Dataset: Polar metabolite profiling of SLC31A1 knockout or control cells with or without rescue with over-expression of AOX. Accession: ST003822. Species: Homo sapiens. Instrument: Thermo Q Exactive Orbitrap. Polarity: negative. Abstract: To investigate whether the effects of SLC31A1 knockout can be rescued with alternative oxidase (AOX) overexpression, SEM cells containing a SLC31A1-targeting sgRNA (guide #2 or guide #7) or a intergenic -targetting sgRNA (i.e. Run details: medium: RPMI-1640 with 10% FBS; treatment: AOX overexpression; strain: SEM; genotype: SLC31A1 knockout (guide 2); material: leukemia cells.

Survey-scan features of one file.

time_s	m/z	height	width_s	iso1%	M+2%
9	94.981	2.6e6	13	-	-
19	94.981	2.6e6	6	-	-
23	94.981	2.6e6	4	1	-
33	94.981	2.6e6	17	-	-
47	94.981	2.7e6	6	-	-
64	94.981	2.7e6	9	-	-
90	885.556	3.2e6	9	46	24
92	788.551	1.6e6	9	50	25
93	283.265	4.1e6	9	21	4
94	422.997	1.1e8	9	19	8
94	379.007	1.1e8	9	17	8
94	226.018	3.6e7	9	10	5
94	153.997	2.9e7	12	7	5
94	333.014	1.3e7	9	16	16
94	306.986	9.4e6	9	13	10
94	350.976	5.9e6	9	14	8
94	242.013	5.8e6	9	9	5
94	255.233	4.8e6	10	21	2
94	847.007	4.7e6	9	38	24
94	152.989	2.3e6	12	-	-
94	332.006	1.9e6	9	-	-
94	349.009	1.6e6	9	15	-
97	374.246	2.1e6	10	25	4
111	94.981	3.0e6	31	-	-
111	547.963	2.2e6	11	23	42
120	346.051	5.0e6	30	16	2
120	302.061	2.8e6	29	17	4
120	157.124	1.9e6	30	10	-
134	646.989	3.4e6	11	30	19
135	155.986	5.7e6	10	6	30
135	94.981	3.3e6	21	-	-
135	161.036	1.8e6	10	10	-
136	177.031	3.9e6	34	8	-
138	151.051	4.9e6	7	8	-
138	237.052	4.9e6	6	11	-
139	461.041	2.3e6	7	19	5
139	135.056	9.1e7	9	8	-
139	165.067	6.6e6	13	9	-
139	121.041	2.8e6	19	5	-
139	149.036	1.8e6	15	8	-
145	138.020	1.7e6	13	-	-
150	170.002	4.4e6	15	7	32
154	178.992	6.9e7	76	7	4
154	193.008	1.7e7	184	-	-
154	222.982	1.7e7	55	8	4
154	446.972	1.5e7	54	18	-
154	150.002	6.4e6	74	-	-
154	138.020	2.4e6	19	-	-
156	148.994	5.7e7	80	7	5
156	120.999	1.6e7	79	5	5
156	147.020	3.1e6	42	8	-
157	122.007	3.3e6	70	-	-
157	646.988	3.2e6	12	31	-
157	161.990	2.1e6	76	-	-
157	364.062	2.0e6	21	20	-
159	94.981	3.0e6	12	-	-
163	100.040	1.7e6	4	-	-
165	136.060	2.3e6	13	4	-
168	150.990	2.4e6	43	-	-
173	410.961	7.2e6	17	15	8
173	256.046	6.5e6	27	11	-
173	381.970	3.4e6	22	-	-
173	147.020	2.9e6	32	-	-
175	138.020	2.1e6	7	-	-
176	319.970	1.7e6	21	-	-
176	94.981	3.4e6	15	-	-
178	126.968	3.4e6	6	-	-
178	170.010	3.3e6	18	-	-
182	274.984	1.7e6	25	-	-
184	458.910	1.5e7	27	17	16
187	124.994	2.8e6	10	-	-
188	365.976	7.1e6	26	-	-
190	94.981	3.0e6	28	-	-
191	129.019	2.7e6	12	-	-
192	427.940	2.4e7	29	-	-
193	428.933	1.7e7	36	-	-
193	110.991	4.2e6	13	-	-
194	126.968	9.7e6	16	-	-
196	426.938	1.5e8	35	-	-
196	292.965	9.7e6	42	-	-
196	228.951	7.8e6	47	5	10
196	338.958	7.2e6	35	-	-
196	429.936	2.8e6	37	-	-
197	184.961	5.6e7	57	-	-
197	124.994	4.2e6	10	-	-
198	186.957	5.1e6	57	-	-
200	154.963	2.6e7	56	8	-
200	129.019	1.6e7	12	6	-
200	382.948	2.8e6	46	18	-
200	111.009	2.2e6	15	-	-
200	101.024	2.0e6	12	-	-
201	153.993	5.3e6	16	-	-
204	110.991	1.3e7	12	-	-
204	99.009	2.0e6	16	-	-
204	257.872	1.9e6	4	-	-
206	126.968	1.1e7	41	-	-
207	122.991	3.1e7	16	-	-
207	153.993	6.9e6	7	-	-
207	258.977	2.9e6	7	-	-
207	289.954	2.4e6	50	-	-
210	138.020	1.1e7	15	-	-
210	156.959	3.1e6	44	-	-
210	123.056	3.1e6	47	-	-
212	110.991	1.7e7	7	-	-
212	153.067	3.1e6	45	-	-
212	174.002	1.7e6	12	-	-
213	153.993	6.9e6	4	-	-
213	258.000	3.4e6	13	-	-
213	94.996	2.1e6	13	-	-
213	154.995	2.0e6	37	-	-
215	185.965	4.3e6	44	-	-
215	106.996	3.3e6	15	-	-
215	277.996	3.0e6	12	-	-
215	197.977	2.0e6	9	-	-
216	257.865	2.0e6	16	-	-
217	394.987	4.3e6	6	-	-
220	277.992	2.2e6	19	-	-
220	107.991	5.4e6	28	-	-
220	259.970	2.3e6	28	-	-
222	258.010	5.4e6	15	-	-
222	258.090	3.9e6	12	-	-
222	822.914	4.3e6	37	-	-
222	395.173	3.2e6	4	-	-
222	94.996	3.1e6	9	-	-
222	138.968	1.8e6	25	-	-
223	175.486	2.3e6	13	-	-
225	394.746	1.7e6	15	-	-
225	122.991	5.0e7	21	-	-
225	110.991	2.4e7	13	-	-
226	394.924	8.1e6	9	-	-
226	106.996	3.7e6	9	-	-
226	306.971	2.1e6	9	-	-
226	138.991	1.8e6	6	-	-
227	398.966	3.5e6	21	-	-
227	394.762	2.4e6	7	-	-
228	395.000	3.4e6	26	-	-
228	261.974	3.0e6	6	-	-
228	112.987	2.0e6	18	-	-
229	257.970	1.2e7	22	-	-
229	395.178	2.5e6	9	-	-
229	262.983	2.2e6	9	-	-
229	87.996	2.0e6	13	-	-
230	257.945	2.8e6	23	-	-
231	94.996	3.8e6	23	-	-
231	395.169	2.9e6	6	-	-
231	175.486	2.2e6	15	-	-
231	258.999	2.0e6	6	-	-
234	257.963	6.4e6	6	-	-
234	215.988	2.4e6	23	-	-
234	258.026	2.2e6	40	-	-
235	352.981	2.1e6	32	-	-
237	164.989	3.9e6	35	-	-
237	153.988	2.6e6	13	-	-
238	154.996	2.6e6	19	-	-
239	257.866	3.1e6	14	-	-
239	395.049	1.8e6	12	-	-
239	87.885	8.7e6	19	-	-
239	153.992	8.5e6	9	-	-
239	138.990	2.7e6	13	-	-
239	212.018	2.3e6	63	-	-
241	258.010	7.3e6	19	-	-
241	106.996	4.2e6	10	-	-
242	151.981	5.8e6	42	-	-
242	87.996	2.9e6	6	-	-
242	197.481	2.0e6	26	-	-
244	258.097	3.2e6	7	-	-
244	307.004	3.2e6	12	-	-
244	138.968	1.7e6	6	-	-
246	395.183	2.4e6	6	-	-
247	257.993	1.6e7	51	-	-
247	153.993	8.7e6	6	-	-
247	198.002	3.3e6	56	-	-
247	108.003	1.9e6	16	-	-
247	112.987	1.8e6	7	-	-
247	243.985	1.6e6	21	-	-
248	395.174	3.5e6	18	-	-
248	258.091	6.1e6	19	-	-
248	257.963	5.8e6	12	-	-
248	106.996	4.7e6	7	-	-
248	394.763	2.6e6	10	-	-
248	189.992	2.0e6	21	-	-
248	228.008	1.7e6	9	-	-
249	306.957	1.7e6	8	-	-
250	394.756	3.8e6	15	-	-
250	234.985	2.5e6	4	-	-
250	175.025	1.7e6	7	-	-
251	395.000	4.9e6	26	-	-
251	353.975	2.2e6	13	-	-
252	258.010	7.9e6	22	-	-
252	395.035	3.5e6	12	-	-
253	154.996	2.9e6	16	-	-
253	111.994	2.1e6	48	-	-
253	259.963	1.7e6	7	-	-
254	172.023	8.9e6	96	-	-
254	153.992	7.6e6	6	-	-
254	107.991	7.3e6	94	-	-
254	205.974	2.8e6	12	-	-
254	139.023	2.3e6	31	-	-
254	200.013	2.0e6	43	-	-
256	140.982	1.5e7	50	-	-
